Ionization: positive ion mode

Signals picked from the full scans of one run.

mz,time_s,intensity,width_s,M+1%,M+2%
872.536,489,8.0e3,7,41,-
833.643,489,7.7e3,5,-,-
814.566,489,6.4e3,4,-,-
813.557,489,5.6e3,4,-,-
651.566,490,1.8e4,3,37,-
229.139,490,5.5e3,5,-,-
769.481,490,5.2e3,2,-,-
719.625,491,8.2e3,3,50,-
612.434,491,2.5e4,3,29,11
365.302,491,4.2e4,3,19,-
590.451,492,1.3e4,4,32,12
310.309,493,3.3e4,11,19,-
351.288,493,1.7e4,3,20,-
421.230,493,5.1e3,21,23,-
284.295,494,3.5e4,4,18,-
451.317,494,1.4e4,2,24,-
383.203,494,1.5e4,22,-,-
494.564,494,7.9e3,3,35,-
341.304,495,8.8e3,3,-,-
194.153,496,1.9e4,106,-,-
548.380,496,6.2e3,4,44,-
166.104,496,6.5e3,16,-,-
832.579,496,6.2e3,21,-,-
196.311,496,6.0e3,23,-,-
357.137,497,7.6e3,58,-,-
336.325,497,1.5e4,3,24,-
354.284,498,7.3e3,32,-,-
229.139,499,9.6e3,2,-,-
428.334,499,6.6e3,21,-,-
279.092,501,2.6e4,83,-,-
372.292,501,1.7e4,4,22,-
472.360,501,5.5e3,30,34,-
425.214,502,1.6e4,43,-,-
381.296,502,7.4e3,3,-,-
312.089,502,6.5e3,3,20,22
633.149,503,6.5e3,2,61,41
685.434,503,1.9e4,12,39,9
522.596,506,9.8e3,4,36,8
663.453,507,2.7e4,13,-,-
776.582,507,5.1e3,3,40,-
